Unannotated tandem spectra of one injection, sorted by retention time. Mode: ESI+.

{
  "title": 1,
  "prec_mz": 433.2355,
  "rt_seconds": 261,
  "mass_to_charge": [97.0996,107.0844,125.0949,143.1056,171.1006,172.1063,189.1118,227.1276,228.1292,245.1375,246.1436,259.1501,397.2224,398.2247,415.2325,416.2359,417.2442,431.2439],
  "abundance": [11,3,19,3,30,5,16,81,8,100,14,4,23,4,56,15,5,4]
}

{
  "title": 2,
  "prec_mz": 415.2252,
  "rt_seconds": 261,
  "mass_to_charge": [97.1012,125.0967,126.0968,143.1044,144.1109,153.0911,171.1020,187.0908,189.1115,227.1286,228.1303,266.0843,307.1374,377.2274,386.6508,397.2171,413.2226,415.2308],
  "abundance": [23,35,9,14,5,8,37,5,15,21,7,6,5,5,5,18,7,100]
}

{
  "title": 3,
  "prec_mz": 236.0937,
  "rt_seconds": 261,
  "mass_to_charge": [97.1004,105.0648,119.0841,142.0421,153.0951,167.0661,191.0892,201.1003,207.1386,209.0466,210.0475,211.0525,214.1023,217.0712,218.1379,227.0603,231.1050,236.0965],
  "abundance": [47,18,16,22,17,17,19,19,17,34,18,18,18,20,18,63,21,100]
}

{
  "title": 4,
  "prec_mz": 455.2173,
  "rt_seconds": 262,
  "mass_to_charge": [170.1155,171.0826,211.0920,226.0980,239.1247,240.1301,245.1360,253.1050,255.1132,260.0963,267.1179,301.1607,363.1786,415.2238,419.2473,453.2444,453.2916,453.3810],
  "abundance": [7,6,37,7,100,7,10,10,6,7,34,6,6,9,9,24,8,8]
}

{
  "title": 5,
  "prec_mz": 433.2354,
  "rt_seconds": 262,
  "mass_to_charge": [97.0986,125.0956,141.0926,171.1008,172.1056,189.1126,227.1279,228.1305,245.1372,246.1425,275.1400,277.1774,397.2194,398.2196,415.2322,416.2370,431.2134,431.2471],
  "abundance": [11,24,6,28,8,16,55,8,100,13,6,5,22,5,54,14,6,11]
}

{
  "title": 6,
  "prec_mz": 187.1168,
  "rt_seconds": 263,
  "mass_to_charge": [83.0862,95.0792,101.9628,119.0669,119.9764,124.0433,129.9665,141.0832,141.9806,144.0799,144.9597,145.9229,158.0838,163.1129,165.1117,169.1193,171.0930,187.1196],
  "abundance": [5,10,9,11,5,10,8,12,5,9,9,4,15,9,8,18,9,100]
}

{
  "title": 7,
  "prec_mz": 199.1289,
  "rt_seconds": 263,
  "mass_to_charge": [83.0846,97.1011,101.0984,107.0811,125.0959,133.0659,136.0835,140.0756,153.1063,166.0711,171.1428,175.0965,181.1571,187.0637,188.0859,189.0917,196.1042,199.1252],
  "abundance": [27,41,29,50,100,29,34,32,27,35,44,38,31,27,33,28,29,65]
}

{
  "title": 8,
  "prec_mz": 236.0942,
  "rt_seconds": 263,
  "mass_to_charge": [97.1008,126.0998,129.0220,136.1137,177.0932,185.0765,193.9890,196.0736,199.1230,208.0827,210.0737,214.1070,215.1171,219.1672,224.1600,227.0605,227.1916,236.0979],
  "abundance": [25,20,22,23,22,22,22,23,28,23,25,28,26,22,28,67,21,100]
}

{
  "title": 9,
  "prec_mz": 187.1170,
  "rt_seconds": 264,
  "mass_to_charge": [84.0252,97.1045,104.0638,111.8651,118.9694,123.0812,127.0742,129.9736,146.9926,147.0752,156.8878,157.0648,163.0192,164.0398,166.0623,166.9843,175.0759,187.1201],
  "abundance": [7,10,16,10,15,15,13,12,10,15,3,5,15,7,5,17,21,100]
}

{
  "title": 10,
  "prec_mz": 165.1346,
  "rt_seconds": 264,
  "mass_to_charge": [76.9663,82.0654,93.0814,96.0406,96.0810,111.1156,112.1232,125.9840,138.1279,139.1259,140.0123,141.0008,141.0433,156.1308,157.0199,165.1381],
  "abundance": [18,55,26,27,40,100,26,30,77,27,7,23,46,19,18,26]
}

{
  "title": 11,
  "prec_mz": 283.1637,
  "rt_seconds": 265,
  "mass_to_charge": [107.0485,108.0521,114.0969,121.0582,133.0619,135.1267,147.0800,151.1087,161.0922,179.0669,189.1245,191.0430,213.9690,222.1270,238.1477,242.1169,265.1482,274.1413],
  "abundance": [100,14,5,5,9,5,17,7,5,5,28,7,5,5,5,6,5,5]
}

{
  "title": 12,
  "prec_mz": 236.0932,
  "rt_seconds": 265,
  "mass_to_charge": [93.0699,107.0842,111.0121,125.0911,125.1076,151.0548,161.0583,193.0647,193.1505,203.0719,206.0836,211.0676,217.0221,221.0870,227.0594,229.0770,231.0573,233.1130],
  "abundance": [53,40,43,40,39,50,40,40,40,39,43,39,47,42,100,47,48,49]
}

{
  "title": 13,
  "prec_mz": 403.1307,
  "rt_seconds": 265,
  "mass_to_charge": [125.0992,143.0953,157.0848,227.1272,239.1222,270.2386,298.0526,342.1094,346.0966,358.0586,371.1182,372.0850,373.0923,374.0937,386.2216,387.1076,388.1170,389.1149],
  "abundance": [26,26,33,31,25,31,28,60,31,29,26,31,100,28,41,54,34,36]
}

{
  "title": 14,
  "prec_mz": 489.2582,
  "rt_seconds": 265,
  "mass_to_charge": [171.1046,179.0802,181.1242,189.1096,191.1071,211.1243,227.1277,245.1386,246.1474,301.1634,454.2462,470.2695,471.2603,472.2636,473.2845,487.2514,487.3010,489.2545],
  "abundance": [28,23,40,22,51,23,100,60,26,28,22,26,66,28,23,34,23,24]
}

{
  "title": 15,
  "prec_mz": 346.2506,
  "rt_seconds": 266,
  "mass_to_charge": [76.0385,112.1199,117.0668,127.1079,137.1376,151.1136,155.1018,159.0791,160.0496,183.1434,208.1660,211.1255,213.1314,255.1870,259.1029,328.2462,329.2503,341.2191],
  "abundance": [52,44,48,46,45,44,48,45,49,47,46,45,44,44,51,100,79,46]
}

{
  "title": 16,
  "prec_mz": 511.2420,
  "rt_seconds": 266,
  "mass_to_charge": [107.0883,124.0790,147.1085,163.1539,175.0785,187.1486,207.0346,247.1441,267.2487,280.0583,323.1527,381.1226,381.2936,491.2492,508.3222,509.2408,509.2555,509.2740],
  "abundance": [28,31,28,33,31,31,28,31,31,33,35,31,33,30,36,100,41,47]
}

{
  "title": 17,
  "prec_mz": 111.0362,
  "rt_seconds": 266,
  "mass_to_charge": [79.0198,88.0223,97.0104,97.9497,100.0110,101.1307,109.0143,109.0372,109.0704],
  "abundance": [100,82,60,61,90,22,89,39,22]
}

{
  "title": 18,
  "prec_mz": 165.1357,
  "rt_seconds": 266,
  "mass_to_charge": [81.0670,82.0610,95.0930,96.0796,105.0284,109.0933,111.1161,112.1199,132.0695,137.0934,138.1280,139.1259,143.0191,143.9990,147.0071],
  "abundance": [53,100,42,52,33,39,48,45,44,33,89,43,43,48,35]
}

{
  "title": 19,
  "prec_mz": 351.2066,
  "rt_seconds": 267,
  "mass_to_charge": [124.9939,125.0606,151.0717,193.0893,208.8841,217.1243,219.1349,221.0837,222.0880,305.1643,320.6740,331.1335,332.1620,333.2063,339.6578,349.1015,349.1989,349.6930],
  "abundance": [41,53,40,39,37,37,42,44,36,39,41,37,38,64,45,37,100,37]
}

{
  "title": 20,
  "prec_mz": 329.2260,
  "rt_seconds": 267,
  "mass_to_charge": [81.0668,109.0959,111.0811,139.1115,157.1245,161.1010,165.1297,173.1192,193.1280,212.1315,245.1733,283.1839,293.2123,294.2104,295.2205,298.1258,311.2191,312.2197],
  "abundance": [44,41,28,46,36,28,26,34,38,29,27,26,100,34,26,29,51,36]
}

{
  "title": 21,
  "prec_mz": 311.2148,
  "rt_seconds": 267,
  "mass_to_charge": [123.0721,128.0564,149.1259,151.1108,153.0941,176.1596,195.1023,195.1412,213.1194,222.0969,225.1236,248.1114,251.1742,265.0857,275.2064,277.2040,293.2155,311.2161],
  "abundance": [33,30,30,30,36,38,34,33,32,35,32,30,39,31,43,33,60,100]
}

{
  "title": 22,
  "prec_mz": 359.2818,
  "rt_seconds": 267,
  "mass_to_charge": [89.0324,110.0682,131.0898,147.1155,159.0964,171.1023,207.0845,214.1958,224.1094,238.2117,257.1679,280.2272,281.2338,298.1395,298.2406,299.2421,326.2039,339.1958],
  "abundance": [48,44,41,44,50,53,43,45,43,39,39,97,84,44,100,64,45,43]
}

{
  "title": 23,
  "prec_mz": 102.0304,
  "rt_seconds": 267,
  "mass_to_charge": [79.0166,82.0230,88.0230,88.0978,91.0266,92.0721,97.0312,97.0534,97.0691,100.0335,100.1243],
  "abundance": [100,17,69,4,34,4,35,7,5,20,4]
}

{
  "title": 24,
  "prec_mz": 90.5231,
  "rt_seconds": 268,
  "mass_to_charge": [79.0153,80.0111,88.0025,88.0215],
  "abundance": [52,18,15,100]
}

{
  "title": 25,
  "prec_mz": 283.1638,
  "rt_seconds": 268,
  "mass_to_charge": [107.0493,108.0510,123.1162,133.0671,139.1137,147.0786,152.0737,157.0893,169.1563,173.1687,189.1255,217.1651,233.1214,253.1302,254.1508,263.1447,281.1410,283.1659],
  "abundance": [100,17,18,17,28,23,25,17,17,22,55,18,22,18,18,22,25,64]
}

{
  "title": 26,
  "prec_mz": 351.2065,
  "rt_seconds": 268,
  "mass_to_charge": [113.0636,133.0980,137.0557,139.0386,153.0595,171.0512,197.0724,208.1338,253.1365,266.1753,293.2657,309.1673,317.6585,332.1072,332.1580,333.2253,342.6939,349.1978],
  "abundance": [42,53,52,42,43,45,46,46,43,42,46,50,46,45,45,44,48,100]
}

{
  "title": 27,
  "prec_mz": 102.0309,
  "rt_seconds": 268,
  "mass_to_charge": [79.0164,81.0865,85.9312,88.0213,88.0940,90.0531,91.0265,91.9422,97.0266,98.0263,99.9311,100.0318],
  "abundance": [100,14,8,59,6,6,15,6,20,13,6,26]
}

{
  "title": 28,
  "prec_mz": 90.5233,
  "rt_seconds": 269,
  "mass_to_charge": [79.0158,79.0457,87.9988,88.0205],
  "abundance": [100,3,9,42]
}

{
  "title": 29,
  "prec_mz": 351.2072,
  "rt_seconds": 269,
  "mass_to_charge": [93.0659,103.0934,125.0985,128.0293,140.0168,165.1298,179.1039,197.1146,234.1165,242.0979,266.1074,283.1069,287.0958,303.1380,322.1298,332.1857,338.3277,349.1931],
  "abundance": [53,59,55,59,53,56,56,60,53,61,54,68,60,60,61,55,52,100]
}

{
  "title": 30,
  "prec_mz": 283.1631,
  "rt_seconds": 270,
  "mass_to_charge": [83.0881,99.1151,107.0482,163.1613,169.0970,178.0879,179.0746,223.1381,238.0828,248.0581,250.0904,265.1830,266.1691,273.1002,274.1508,277.1047,281.1680,283.1670],
  "abundance": [30,30,100,30,29,37,39,33,43,29,37,30,34,29,46,32,37,34]
}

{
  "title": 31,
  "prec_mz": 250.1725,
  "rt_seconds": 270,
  "mass_to_charge": [83.0518,97.0671,109.0973,119.0865,135.1172,147.1179,148.1263,166.1236,173.0852,195.0606,202.0773,215.1143,217.0979,222.0524,234.1591,242.1289,243.1395,250.1753],
  "abundance": [15,19,14,17,21,15,15,17,15,15,16,25,15,22,20,18,15,100]
}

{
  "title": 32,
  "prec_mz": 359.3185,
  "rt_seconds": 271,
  "mass_to_charge": [120.1009,125.0964,160.1000,201.1082,208.1056,226.2130,235.1257,238.0861,240.0679,240.2317,241.2345,242.7675,271.0032,280.2259,298.2326,325.2140,339.1375,340.6934],
  "abundance": [7,4,7,5,6,7,5,5,5,100,17,4,5,9,6,5,4,4]
}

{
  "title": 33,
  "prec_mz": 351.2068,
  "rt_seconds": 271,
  "mass_to_charge": [99.0805,123.0414,139.0741,165.0174,189.1358,215.1379,231.0874,247.1408,249.0876,283.1307,299.0719,301.0508,312.0829,315.1280,327.1504,331.1294,349.1909,349.3028],
  "abundance": [28,26,27,26,36,38,27,30,29,25,30,28,29,27,33,27,100,28]
}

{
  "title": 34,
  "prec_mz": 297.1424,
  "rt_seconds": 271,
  "mass_to_charge": [100.0851,107.0487,108.0563,109.0641,128.0768,133.0631,157.0822,167.0768,194.0975,230.1656,243.1180,250.1189,253.1181,255.1713,279.1496,279.1994,295.1515,295.1960],
  "abundance": [11,100,9,9,9,24,8,8,10,11,8,11,9,9,9,16,15,9]
}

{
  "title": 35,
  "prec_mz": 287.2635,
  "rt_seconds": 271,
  "mass_to_charge": [112.0840,125.1031,133.0960,135.1153,137.0979,143.1095,153.0574,155.1112,198.0800,213.0731,225.7783,226.2160,227.2195,246.1219,265.0925,271.2386,271.2654,285.3116],
  "abundance": [9,9,8,8,9,12,9,11,10,12,11,100,34,8,9,9,8,10]
}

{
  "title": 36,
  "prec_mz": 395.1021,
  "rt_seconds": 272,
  "mass_to_charge": [83.0500,109.1056,123.0391,124.0811,127.0696,179.0706,181.0831,219.0112,248.0770,334.1965,339.8891,355.1668,365.0655,371.0816,372.1382,382.7059,393.2357,393.2896],
  "abundance": [32,27,29,27,26,25,26,32,27,29,32,30,37,26,26,26,100,25]
}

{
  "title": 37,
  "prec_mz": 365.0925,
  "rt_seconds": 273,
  "mass_to_charge": [97.0653,99.1153,123.0878,127.0809,187.0933,214.1291,228.0539,248.0929,290.1969,307.1557,334.6809,335.0530,336.0646,337.1723,346.1520,346.2594,363.1921,363.2473],
  "abundance": [38,34,38,36,43,42,34,38,40,34,45,100,58,32,33,32,49,38]
}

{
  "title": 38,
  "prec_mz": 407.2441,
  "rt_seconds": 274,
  "mass_to_charge": [109.0977,110.9848,137.0933,139.0448,178.1359,211.0579,211.0918,228.2162,231.1026,259.1605,365.0992,367.1070,375.1603,384.2215,388.2502,391.2481,405.2413,407.2461],
  "abundance": [19,17,19,28,18,20,23,22,23,20,75,42,21,23,25,19,35,100]
}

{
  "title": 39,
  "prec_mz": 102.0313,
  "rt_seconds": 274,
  "mass_to_charge": [78.9503,79.0159,82.0213,84.9576,87.9822,88.0218,89.0889,91.0267,91.9176,96.0483,97.0283,100.0294],
  "abundance": [3,100,15,29,8,96,5,15,7,5,14,35]
}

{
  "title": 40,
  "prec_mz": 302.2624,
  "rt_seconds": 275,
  "mass_to_charge": [130.0530,151.1136,215.0563,218.1906,225.1688,246.2239,249.1663,266.2478,267.2031,267.2475,268.2615,282.1137,284.2580,285.1337,285.1942,285.2631,286.2101,297.1135],
  "abundance": [21,19,20,20,23,22,24,100,19,49,22,21,42,20,21,19,20,21]
}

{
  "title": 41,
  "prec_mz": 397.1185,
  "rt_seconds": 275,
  "mass_to_charge": [109.0684,125.0943,137.0514,157.1472,249.1852,249.2072,273.1372,295.2189,314.1880,331.0391,335.1837,363.1331,367.0805,367.1987,395.1161,395.1989,395.2479,397.1243],
  "abundance": [19,18,18,17,26,20,18,27,23,18,27,22,19,18,32,24,18,100]
}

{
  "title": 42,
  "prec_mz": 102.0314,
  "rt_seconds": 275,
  "mass_to_charge": [79.0165,84.9582,88.0227,89.0214,90.8977,91.0231,97.0268,100.0339,100.1125],
  "abundance": [67,18,100,27,7,18,84,57,8]
}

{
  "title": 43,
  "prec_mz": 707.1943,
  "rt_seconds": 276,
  "mass_to_charge": [167.0821,187.1186,208.0971,240.1051,307.1523,311.0924,335.0502,357.1317,365.1003,365.1413,366.1003,367.1745,379.1747,398.2195,421.2062,451.3250,676.2880,705.4238],
  "abundance": [40,27,25,35,30,26,29,26,100,25,49,26,25,27,28,28,30,54]
}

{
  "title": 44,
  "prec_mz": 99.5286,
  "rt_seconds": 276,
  "mass_to_charge": [82.9938,87.0047,88.0222],
  "abundance": [75,78,100]
}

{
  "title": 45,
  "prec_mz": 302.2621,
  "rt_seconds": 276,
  "mass_to_charge": [86.0568,95.0871,97.0985,109.0994,125.0910,137.0582,143.1033,174.9993,222.1326,223.1571,227.0989,236.2364,255.1262,263.1031,266.2479,280.1212,281.0780,284.2522],
  "abundance": [32,41,29,66,30,31,33,36,31,29,30,32,33,33,100,31,30,53]
}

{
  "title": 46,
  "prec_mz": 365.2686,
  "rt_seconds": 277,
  "mass_to_charge": [96.0911,123.0854,126.0517,128.0384,234.1987,239.1620,240.2321,241.2343,243.0310,262.2127,273.1434,307.2726,308.2758,349.7192,353.7317,362.7724,363.2122,363.2559],
  "abundance": [14,16,46,18,17,15,56,16,14,62,15,100,22,15,18,13,28,18]
}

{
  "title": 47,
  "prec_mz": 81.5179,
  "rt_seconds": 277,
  "mass_to_charge": [79.0121,79.0263],
  "abundance": [100,24]
}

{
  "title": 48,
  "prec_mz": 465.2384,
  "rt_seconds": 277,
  "mass_to_charge": [99.0426,173.0817,201.1250,217.1068,250.1188,259.1602,279.1560,307.1379,314.1393,349.1606,349.1909,380.1048,419.2489,447.2599,463.1875,463.2495,463.2898,465.2442],
  "abundance": [27,24,22,24,22,22,27,21,26,25,38,22,24,29,23,56,43,100]
}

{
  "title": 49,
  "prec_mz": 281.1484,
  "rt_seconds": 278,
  "mass_to_charge": [117.0724,129.0705,131.0842,133.0616,156.0612,163.0776,171.1219,183.0813,187.1076,193.1199,202.0747,211.0776,212.0719,214.0737,239.1018,248.0773,252.1028,271.1310],
  "abundance": [78,52,41,100,41,59,40,43,81,39,39,52,38,42,68,46,43,41]
}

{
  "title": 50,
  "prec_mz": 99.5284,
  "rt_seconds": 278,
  "mass_to_charge": [79.0051,88.0195],
  "abundance": [100,69]
}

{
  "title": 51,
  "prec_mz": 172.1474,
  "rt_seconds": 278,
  "mass_to_charge": [84.9637,88.0139,100.0706,112.0820,114.0926,115.0961,128.1095,132.0047,142.1182,148.9827,150.0137,153.0328,156.1347,161.1087,168.1393,170.1600,172.1496],
  "abundance": [8,11,14,15,31,11,25,29,13,13,23,17,16,16,11,14,100]
}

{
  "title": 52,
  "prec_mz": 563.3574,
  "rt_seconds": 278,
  "mass_to_charge": [123.0414,167.1077,194.1336,215.1558,236.1330,283.1039,309.1611,339.1669,415.1233,415.7683,419.2405,481.2452,515.2158,518.1655,519.0084,525.2205,561.3400,563.3656],
  "abundance": [7,7,7,9,7,7,11,7,7,8,7,7,7,7,7,8,24,100]
}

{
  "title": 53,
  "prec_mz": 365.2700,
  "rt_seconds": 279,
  "mass_to_charge": [120.0900,125.0586,126.0505,135.1221,168.0688,173.1212,177.0857,195.0693,221.2114,240.2300,241.2506,262.2160,263.2234,282.1305,307.2722,350.8521,356.1620,363.1748],
  "abundance": [27,26,56,27,27,30,26,30,31,100,30,58,28,29,80,27,29,37]
}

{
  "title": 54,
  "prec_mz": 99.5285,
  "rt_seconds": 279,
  "mass_to_charge": [81.5178,88.0262,90.5016,91.5002,96.4643,97.0124,99.5319],
  "abundance": [100,73,60,95,68,78,90]
}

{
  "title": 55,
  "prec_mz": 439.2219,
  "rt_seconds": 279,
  "mass_to_charge": [135.0772,137.0631,152.0766,169.0481,196.0992,217.1130,247.0909,249.1161,283.0827,289.1334,318.1882,318.2927,377.2338,386.1200,386.2295,413.4707,437.1876,437.2467],
  "abundance": [24,25,27,27,25,23,24,28,26,26,24,32,24,28,23,26,29,100]
}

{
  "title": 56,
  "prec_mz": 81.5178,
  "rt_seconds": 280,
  "mass_to_charge": [76.5148,79.0170,79.0564,79.0901,79.1379],
  "abundance": [32,100,10,16,11]
}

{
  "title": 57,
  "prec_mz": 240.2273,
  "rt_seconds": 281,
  "mass_to_charge": [109.0975,128.1422,129.0540,139.0719,155.0856,167.0332,174.9916,176.8976,183.1743,193.1587,209.0398,210.1059,213.1081,226.0506,227.0602,227.0872,230.0902,240.2309],
  "abundance": [10,11,13,10,14,10,9,10,21,10,12,16,11,13,11,9,12,100]
}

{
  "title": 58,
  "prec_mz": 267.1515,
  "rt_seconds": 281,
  "mass_to_charge": [121.0998,137.9616,145.0973,149.0994,149.1334,163.0913,165.1249,182.9818,191.1090,226.1045,226.1562,228.1140,247.1253,249.1066,251.0642,257.1236,260.1579,267.1531],
  "abundance": [26,25,32,28,23,29,28,24,24,25,29,25,32,32,27,31,25,100]
}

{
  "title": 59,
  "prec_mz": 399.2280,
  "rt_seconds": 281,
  "mass_to_charge": [95.0464,96.0444,99.0777,120.0857,121.0954,136.9186,145.0829,147.1157,164.0652,169.1180,171.1090,212.1388,227.1313,243.1709,282.1337,326.1721,376.1462,397.2576],
  "abundance": [77,61,67,67,69,62,72,100,60,65,69,64,92,60,60,65,60,96]
}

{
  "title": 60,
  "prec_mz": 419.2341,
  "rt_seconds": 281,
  "mass_to_charge": [96.0874,123.0768,141.0859,189.1250,199.1516,205.1304,227.1297,229.1415,230.1506,245.1368,270.1194,270.2568,283.1007,325.6979,341.1345,399.2367,400.2345,417.2221],
  "abundance": [26,42,27,28,25,26,97,33,28,56,29,33,31,25,25,100,59,61]
}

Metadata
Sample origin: Homo sapiens
Mass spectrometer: maXis
Study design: Molecular traces left on hands and phones were sampled from volunteers, repeated 4 months after a first collection. The study asks how stable personal skin and lifestyle chemistry is on hands and phones over time.
Extract: ethanol-water (1:1)
Material: hand skin swab
Time: 4 months after first collection (Time2)
Method: maXis Impact, ESI positive
Title: Trace detection 10 volunteers 4 months later Time2
